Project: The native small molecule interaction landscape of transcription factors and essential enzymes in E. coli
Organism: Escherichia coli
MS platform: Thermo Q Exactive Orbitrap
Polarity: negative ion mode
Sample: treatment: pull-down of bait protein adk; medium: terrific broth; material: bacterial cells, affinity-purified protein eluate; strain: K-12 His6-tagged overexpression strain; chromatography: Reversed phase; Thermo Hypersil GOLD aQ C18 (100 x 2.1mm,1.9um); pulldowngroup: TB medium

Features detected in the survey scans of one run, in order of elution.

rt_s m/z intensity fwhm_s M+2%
271 293.175 1.6e4 22 -
271 107.016 1.5e4 13 -
272 119.052 1.3e5 69 -
273 247.170 1.7e4 27 -
273 193.050 1.6e4 31 -
275 158.081 3.3e4 349 -
275 116.938 2.4e4 115 -
275 325.165 1.7e4 45 -
275 327.145 1.7e4 32 -
275 330.308 1.5e4 15 -
275 287.150 1.5e4 11 -
276 146.986 7.2e4 22 -
276 194.988 1.9e4 57 -
277 226.071 6.6e4 9 -
277 210.983 2.7e4 22 -
277 345.155 2.3e4 102 -
277 315.181 2.2e4 67 -
277 210.040 1.8e4 11 -
277 130.991 1.7e4 32 -
277 223.798 1.6e4 10 -
277 195.029 1.6e4 22 -
277 250.144 1.4e4 28 -
277 118.941 1.4e4 14 -
278 228.160 1.2e5 8 -
280 207.138 6.9e4 17 -
280 226.108 1.8e4 13 -
281 187.115 1.4e4 20 -
282 165.058 1.2e5 8 -
282 451.255 3.1e4 20 -
282 456.803 2.1e4 78 -
284 189.127 1.4e4 14 -
285 149.063 2.9e4 210 -
285 350.839 1.8e4 60 -
285 223.097 1.6e4 110 -
285 221.066 1.5e4 11 -
285 201.149 1.3e4 10 -
286 182.008 4.7e4 8 -
286 158.992 2.1e4 13 -
286 255.160 1.7e4 23 -
286 144.054 1.6e4 6 -
286 244.985 1.5e4 9 -
286 133.065 1.3e4 6 -
287 193.099 1.2e5 6 -
287 174.949 2.2e4 132 -
287 171.847 1.8e4 34 -
290 285.207 2.5e4 14 -
290 271.155 1.8e4 27 -
291 196.061 2.6e4 107 -
291 186.981 2.3e4 15 -
291 193.035 2.2e4 131 -
291 269.077 2.0e4 15 -
292 125.899 1.5e5 59 -
292 225.185 2.2e4 74 -
292 109.039 1.7e4 34 -
292 204.087 1.6e4 19 -
292 214.942 1.5e4 19 -
292 123.055 1.3e4 10 -
294 169.069 2.0e4 47 -
294 234.932 1.6e4 37 -
295 194.939 3.6e4 264 -
295 227.986 1.5e4 20 -
296 247.082 2.5e4 82 -
296 219.050 1.7e4 28 -
296 201.039 1.5e4 17 -
298 165.091 1.9e4 36 -
298 261.098 1.7e4 57 -
298 317.124 1.7e4 9 -
298 197.044 1.3e4 13 -
299 173.956 9.1e4 253 -
299 331.176 2.8e4 73 -
299 233.924 1.5e4 9 -
299 226.108 1.4e4 14 -
299 239.023 1.2e4 9 -
300 227.004 1.7e4 13 -
300 250.144 1.4e4 8 -
301 375.202 3.7e4 25 -
301 390.831 2.4e4 102 -
301 359.171 1.9e4 66 -
301 305.124 1.6e4 45 -
301 223.797 1.5e4 8 -
301 293.175 1.5e4 8 -
304 149.096 1.2e4 11 -
305 391.197 2.3e4 103 -
307 155.030 4.0e4 9 -
307 271.191 2.6e4 13 -
307 188.100 1.7e4 52 -
307 259.155 1.6e4 13 -
307 144.990 1.5e4 10 -
307 154.964 1.5e4 17 -
307 293.124 1.2e4 9 -
308 341.288 1.8e4 19 -
308 287.150 1.6e4 9 -
309 193.086 3.2e4 284 -
309 302.984 2.4e4 127 -
309 313.931 2.2e4 56 -
309 195.050 2.2e4 65 -
309 167.107 1.8e4 15 -
309 311.150 1.7e4 32 -
309 230.945 1.7e4 18 -
310 176.935 4.0e4 20 -
